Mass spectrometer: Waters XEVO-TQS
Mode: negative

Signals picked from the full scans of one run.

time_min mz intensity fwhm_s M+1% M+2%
0.24 506.272 1.7e7 10 - -
0.24 505.568 1.7e7 10 - -
4.69 293.256 1.1e7 6 - -
5.64 62.019 1.0e7 126 - -
5.71 295.241 1.6e7 8 - -
5.71 295.177 1.5e7 10 - -
5.71 295.049 1.4e7 10 - -
5.71 295.113 1.4e7 10 - -
5.71 295.305 1.4e7 10 - -
5.71 295.369 1.3e7 8 - -
5.71 294.985 1.3e7 12 - -
5.71 294.921 1.3e7 8 - -
5.71 294.857 1.2e7 10 - -
5.71 295.433 1.0e7 10 - -
5.81 61.955 1.1e7 88 - -
6.02 309.135 1.1e7 12 - -
6.02 309.071 9.8e6 16 - -
6.05 299.019 3.6e7 8 - -
6.05 299.275 3.1e7 10 - -
6.05 299.339 3.0e7 10 - -
6.05 299.403 2.8e7 8 - -
6.05 299.467 2.2e7 10 - -
6.08 296.970 1.3e8 10 - -
6.08 297.034 1.3e8 10 - -
6.08 297.098 1.3e8 10 - -
6.08 297.162 1.3e8 10 - -
6.08 297.226 1.3e8 10 - -
6.08 297.354 1.3e8 10 - -
6.08 297.418 1.3e8 10 - -
6.08 296.906 1.3e8 10 - -
6.08 297.482 1.3e8 8 - -
6.08 297.546 1.3e8 8 - -
6.08 296.841 1.3e8 10 - -
6.08 296.649 1.3e8 8 - -
6.08 296.713 1.3e8 8 - -
6.08 296.777 1.3e8 10 - -
6.08 297.290 1.3e8 10 - -
6.08 297.610 1.1e8 8 - -
6.08 297.674 9.2e7 8 - -
6.08 296.585 8.7e7 8 - -
6.08 298.250 8.0e7 8 - -
6.08 298.186 7.9e7 8 - -
6.08 297.738 7.6e7 8 - -
6.08 298.314 7.6e7 8 - -
6.08 298.058 7.6e7 8 - -
6.08 297.866 7.3e7 8 - -
6.08 297.994 7.3e7 8 - -
6.08 298.122 7.1e7 8 - -
6.08 298.378 7.1e7 8 - -
6.08 297.802 7.0e7 8 - -
6.08 297.930 6.9e7 8 - -
6.08 298.442 5.5e7 8 - -
6.08 298.506 4.1e7 8 - -
6.08 299.147 3.5e7 8 - -
6.08 299.083 3.3e7 8 - -
6.08 298.954 2.9e7 10 - -
6.08 299.211 2.8e7 8 - -
6.08 298.890 2.7e7 10 - -
6.08 298.570 2.6e7 8 - -
6.08 298.634 2.5e7 8 - -
6.08 298.698 2.4e7 8 - -
6.08 298.826 2.3e7 8 - -
6.08 298.762 1.9e7 8 - -
6.08 299.531 1.6e7 8 - -
6.12 61.827 9.8e6 104 - -
6.15 323.222 1.6e7 16 - -
6.15 323.094 1.5e7 16 - -
6.15 323.030 1.4e7 14 - -
6.15 323.286 1.3e7 14 - -
6.15 323.158 1.1e7 16 - -
6.15 322.966 1.1e7 14 - -
6.15 323.350 1.1e7 14 - -
6.15 61.891 1.0e7 100 - -
6.19 322.902 1.0e7 16 - -
6.19 323.414 1.0e7 14 - -
6.22 322.838 1.0e7 14 - -
6.25 310.928 1.3e8 20 - -
6.25 310.992 1.3e8 20 - -
6.25 311.056 1.3e8 22 - -
6.25 311.120 1.3e8 22 - -
6.25 311.184 1.3e8 22 - -
6.25 311.248 1.3e8 20 - -
6.25 313.041 7.1e7 10 - -
6.25 313.169 6.9e7 12 - -
6.25 310.544 6.5e7 8 - -
6.25 312.913 6.1e7 10 - -
6.25 312.849 5.3e7 10 - -
6.25 312.785 5.0e7 10 - -
6.25 313.553 3.4e7 10 - -
6.25 313.617 2.0e7 8 - -
6.25 313.809 1.4e7 8 - -
6.25 313.745 1.3e7 10 - -
6.25 310.480 1.3e7 10 - -
6.25 314.194 1.1e7 10 - -
6.25 313.874 1.1e7 10 - -
6.25 314.258 9.9e6 14 - -
6.29 310.608 1.3e8 12 - -
6.29 310.672 1.3e8 16 - -
6.29 310.736 1.3e8 18 - -
6.29 310.800 1.3e8 20 - -
6.29 310.864 1.3e8 20 - -
6.29 311.697 1.3e8 12 - -
6.29 311.761 1.3e8 12 - -
6.29 311.825 1.3e8 10 - -
6.29 311.889 1.3e8 10 - -
6.29 311.953 1.3e8 12 - -
6.29 312.017 1.3e8 12 - -
6.29 312.081 1.3e8 12 - -
6.29 312.209 1.3e8 12 - -
6.29 312.273 1.3e8 10 - -
6.29 312.337 1.3e8 10 - -
6.29 311.632 1.3e8 12 - -
6.29 311.312 1.3e8 22 - -
6.29 311.376 1.3e8 20 - -
6.29 311.440 1.3e8 20 - -
6.29 311.504 1.3e8 16 - -
6.29 311.568 1.3e8 14 - -
6.29 312.145 1.3e8 12 - -
6.29 312.401 1.3e8 10 - -
6.29 312.465 1.3e8 10 - -
6.29 312.529 9.9e7 10 - -
6.29 313.105 7.3e7 8 - -
6.29 313.297 7.0e7 8 - -
6.29 313.233 6.8e7 10 - -
6.29 312.593 6.4e7 10 - -
6.29 312.977 6.4e7 10 - -
6.29 313.361 6.2e7 10 - -
6.29 312.657 5.5e7 10 - -
6.29 312.721 5.3e7 8 - -
6.29 313.425 5.2e7 10 - -
6.29 313.489 4.5e7 10 - -
6.29 645.263 2.3e7 10 - -
6.29 645.199 2.3e7 10 - -
6.29 645.071 2.2e7 10 - -
6.29 645.135 2.1e7 10 - -
6.29 645.007 2.0e7 10 - -
6.29 645.391 2.0e7 10 - -
6.29 645.327 1.9e7 10 - -
6.29 645.455 1.7e7 10 - -
6.29 644.943 1.7e7 10 - -
6.29 645.519 1.5e7 10 - -
6.29 314.066 1.5e7 10 - -
6.29 644.878 1.4e7 10 - -
6.29 314.130 1.4e7 8 - -
6.29 644.814 1.3e7 8 - -
6.29 313.681 1.2e7 12 - -
6.29 314.002 1.2e7 10 - -
6.29 645.583 1.2e7 10 - -
6.29 313.938 1.0e7 10 - -
6.29 314.450 1.0e7 8 - -
6.46 325.399 1.3e8 22 - -
6.46 325.335 1.3e8 24 - -
6.46 325.271 1.3e8 24 - -
6.46 325.207 1.3e8 24 - -
6.46 325.143 1.3e8 24 - -
6.46 325.079 1.3e8 24 - -
6.46 325.015 1.3e8 24 - -
6.46 324.951 1.3e8 24 - -
6.46 324.887 1.3e8 24 - -
6.46 168.902 9.9e6 43 - -
6.49 325.591 1.3e8 16 - -
6.49 325.527 1.3e8 20 - -
6.49 325.463 1.3e8 22 - -
6.49 325.655 1.3e8 12 - -
6.49 326.487 1.3e8 12 - -
6.49 326.423 1.3e8 12 - -
6.49 326.359 1.3e8 12 - -
6.49 326.295 1.3e8 12 - -
6.49 326.167 1.3e8 12 - -
6.49 326.103 1.3e8 12 - -
6.49 326.039 1.3e8 12 - -
6.49 325.975 1.3e8 12 - -
6.49 325.911 1.3e8 12 - -
6.49 325.847 1.3e8 12 - -
6.49 325.783 1.3e8 12 - -
6.49 325.719 1.3e8 12 - -
6.49 324.823 1.3e8 22 - -
6.49 324.759 1.3e8 22 - -
6.49 324.695 1.3e8 18 - -
6.49 324.630 1.3e8 12 - -
6.49 326.231 1.3e8 12 - -
6.49 326.551 1.3e8 10 - -
6.49 327.256 9.9e7 8 - -
6.49 327.000 9.7e7 8 - -
6.49 327.192 9.5e7 10 - -
6.49 327.128 9.2e7 12 - -
6.49 327.064 9.2e7 8 - -
6.49 326.615 8.8e7 10 - -
6.49 327.384 8.5e7 8 - -
6.49 326.936 8.4e7 10 - -
6.49 327.320 8.3e7 10 - -
6.49 326.807 8.1e7 8 - -
6.49 326.679 8.0e7 10 - -
6.49 326.871 7.9e7 12 - -
6.49 326.743 7.6e7 8 - -
6.49 327.448 7.4e7 12 - -
6.49 324.566 7.4e7 12 - -
6.49 327.512 5.8e7 10 - -
6.49 327.576 3.6e7 10 - -
6.49 673.175 2.7e7 8 - -
6.49 673.495 2.7e7 8 - -
6.49 673.303 2.6e7 12 - -
6.49 327.640 2.4e7 10 - -
6.49 673.367 2.3e7 12 - -
6.49 673.047 2.2e7 8 - -
6.49 673.111 2.1e7 8 - -
6.49 673.559 2.1e7 8 - -
6.49 673.623 1.8e7 8 - -
6.49 672.983 1.5e7 12 - -
6.49 674.328 1.5e7 8 - -
6.49 328.280 1.5e7 12 - -
6.49 328.344 1.4e7 12 - -
6.49 674.072 1.4e7 12 - -
6.49 328.152 1.4e7 10 - -
6.49 327.960 1.4e7 10 - -
6.49 673.751 1.3e7 10 - -
6.49 673.943 1.3e7 10 - -
6.49 328.088 1.3e7 10 - -
6.49 674.200 1.3e7 8 - -
6.49 328.216 1.2e7 12 - -
6.49 674.264 1.2e7 8 - -
6.49 673.687 1.2e7 12 - -
6.49 327.832 1.2e7 10 - -
6.49 328.024 1.1e7 10 - -
6.49 328.408 1.1e7 12 - -
6.49 673.815 1.1e7 12 - -
6.49 328.472 1.1e7 10 - -
6.49 327.768 1.1e7 10 - -
6.49 327.896 1.0e7 12 - -
6.49 674.456 9.9e6 10 - -
6.49 674.392 9.9e6 12 - -
6.53 673.431 2.4e7 8 - -
6.53 673.239 2.3e7 10 - -
6.53 672.919 1.6e7 8 - -
6.53 327.704 1.4e7 10 - -
6.53 672.855 1.4e7 10 - -
6.59 169.030 1.1e7 35 - -
6.59 168.966 1.1e7 41 - -
6.59 169.094 1.1e7 41 - -
6.73 339.613 1.3e8 12 - -
6.73 339.485 1.3e8 14 - -
6.73 340.254 1.3e8 8 - -
6.73 340.126 1.3e8 10 - -
6.73 339.677 1.3e8 10 - -
6.73 340.382 1.3e8 8 - -
6.73 340.189 1.3e8 10 - -
6.73 338.653 1.3e8 12 - -
6.73 340.318 1.3e8 10 - -
6.73 340.061 1.3e8 10 - -
6.73 339.741 1.3e8 10 - -
6.73 339.933 1.2e8 8 - -
6.73 339.997 1.2e8 10 - -
6.73 339.805 1.2e8 10 - -
6.73 339.869 1.2e8 8 - -
6.73 340.446 1.2e8 10 - -
6.73 340.510 1.1e8 8 - -
6.73 340.574 6.6e7 10 - -
6.73 338.589 5.6e7 8 - -
6.73 341.214 5.4e7 8 - -
6.73 340.638 5.3e7 8 - -
6.73 341.278 5.2e7 8 - -
6.73 341.150 5.1e7 8 - -
6.73 341.406 5.0e7 10 - -
6.73 341.342 5.0e7 8 - -
6.73 341.086 4.6e7 10 - -
6.73 341.022 4.5e7 8 - -
6.73 340.894 4.3e7 8 - -
6.73 340.958 4.2e7 10 - -
6.73 341.470 4.1e7 10 - -
6.73 340.766 3.7e7 10 - -
6.73 340.702 3.6e7 10 - -
6.73 340.830 3.5e7 10 - -
6.73 341.534 3.4e7 10 - -
6.73 341.598 2.1e7 8 - -
6.76 338.781 1.3e8 14 - -
6.76 338.717 1.3e8 12 - -
6.76 339.549 1.3e8 12 - -
6.76 339.421 1.3e8 16 - -
6.76 339.357 1.3e8 16 - -
6.76 339.293 1.3e8 16 - -
6.76 339.229 1.3e8 16 - -
6.76 339.165 1.3e8 16 - -
6.76 338.845 1.3e8 14 - -
6.76 338.909 1.3e8 16 - -
6.76 339.037 1.3e8 16 - -
6.76 338.973 1.3e8 16 - -
6.76 339.101 1.3e8 16 - -
6.76 469.266 2.1e7 10 - -
6.76 469.202 2.0e7 10 - -
6.76 469.074 1.9e7 10 - -
6.76 468.818 1.8e7 10 - -
6.76 468.754 1.7e7 10 - -
6.80 174.794 8.1e7 27 - -
6.80 175.050 8.1e7 29 - -
6.80 174.730 7.9e7 31 - -
6.80 174.666 7.5e7 29 - -
6.80 174.602 7.5e7 27 - -
6.80 175.114 7.3e7 29 - -
6.80 175.178 7.1e7 27 - -
6.80 174.538 6.4e7 33 - -
6.80 174.474 5.6e7 33 - -
6.80 174.409 4.2e7 31 - -
6.80 175.306 3.2e7 24 - -
6.80 304.589 2.0e7 18 - -
6.80 304.653 2.0e7 16 - -
6.80 305.037 1.9e7 18 - -
6.80 146.873 1.7e7 37 - -
6.80 304.461 1.4e7 16 - -
6.80 146.617 1.3e7 61 - -
6.80 147.194 1.2e7 37 - -
6.83 174.922 8.7e7 29 - -
6.83 174.858 8.2e7 27 - -
6.83 174.986 7.9e7 33 - -
6.83 175.242 5.4e7 27 - -
6.83 304.781 2.2e7 18 - -
6.83 304.973 2.0e7 18 - -
6.83 305.101 1.8e7 18 - -
6.83 175.370 1.7e7 27 - -
6.83 304.525 1.5e7 18 - -
6.83 147.065 1.5e7 33 - -
6.83 305.229 1.3e7 20 - -
6.87 304.909 2.0e7 18 - -
6.87 304.845 2.0e7 18 - -
6.87 146.937 1.8e7 31 - -
6.87 304.717 1.7e7 20 - -
6.87 305.165 1.6e7 20 - -
6.87 146.809 1.5e7 35 - -
6.87 147.001 1.5e7 47 - -
6.87 147.130 1.4e7 33 - -
6.90 146.745 1.6e7 35 - -
6.90 146.681 1.4e7 33 - -
6.90 146.553 1.2e7 35 - -
6.90 175.434 1.1e7 31 - -
6.93 135.218 1.4e7 41 - -
6.93 136.691 1.2e7 90 - -
6.97 137.011 1.2e7 82 - -
7.00 232.874 1.9e7 20 - -
7.00 232.617 1.9e7 22 - -
7.00 232.553 1.8e7 20 - -
7.00 232.425 1.6e7 22 - -
7.00 234.795 1.6e7 20 - -
7.00 232.938 1.5e7 20 - -
7.00 234.859 1.5e7 18 - -
7.00 234.987 1.4e7 18 - -
7.00 234.923 1.3e7 20 - -
7.00 235.115 1.1e7 12 - -
7.00 235.051 1.1e7 20 - -
7.00 233.130 9.9e6 43 - -
7.04 232.681 2.2e7 18 - -
7.04 232.745 2.1e7 20 - -
7.04 234.666 1.7e7 16 - -
7.04 234.538 1.7e7 24 - -
7.04 234.474 1.2e7 22 - -
7.04 234.410 1.2e7 18 - -
7.04 234.346 1.2e7 18 - -
7.04 230.824 1.2e7 92 - -
7.04 230.760 1.1e7 20 - -
7.07 134.770 3.2e7 94 - -
7.07 132.913 3.0e7 88 - -
7.07 134.386 2.2e7 73 - -
7.07 133.169 1.8e7 86 - -
7.07 134.322 1.6e7 31 - -
7.07 232.361 1.3e7 20 - -
7.10 136.819 1.3e7 45 - -
7.14 134.642 3.5e7 73 - -
7.14 137.075 1.1e7 139 - -
7.17 134.898 3.3e7 100 - -
7.17 136.563 1.4e7 29 - -
7.17 136.499 1.0e7 90 - -
7.17 133.233 9.9e6 86 - -
7.78 232.809 1.8e7 82 - -
7.82 254.773 1.3e8 10 - -
7.82 254.901 1.3e8 10 - -
7.82 255.157 1.3e8 8 - -
7.82 255.221 1.3e8 8 - -
7.82 255.285 1.3e8 8 - -
7.82 255.349 1.3e8 8 - -
7.82 255.413 1.3e8 8 - -
7.82 255.477 1.3e8 8 - -
7.82 255.541 1.3e8 8 - -
7.82 255.605 1.3e8 8 - -
7.82 255.669 1.0e8 8 - -
7.82 255.733 8.7e7 8 - -
7.82 256.053 7.8e7 8 - -
7.82 256.117 7.7e7 8 - -
7.82 255.989 7.7e7 8 - -
7.82 255.797 7.5e7 8 - -
7.82 255.925 7.4e7 8 - -
7.82 256.246 6.9e7 10 - -
7.82 256.182 6.9e7 8 - -
7.82 255.861 6.7e7 8 - -
7.82 232.553 1.8e7 75 - -
7.82 234.731 1.7e7 77 - -
7.82 234.602 1.6e7 55 - -
7.82 132.337 1.4e7 86 - -
7.82 233.066 1.3e7 63 - -
7.82 232.297 1.3e7 77 - -
7.82 136.627 1.3e7 120 - -
7.82 257.462 1.1e7 12 - -
7.82 230.888 1.0e7 57 - -
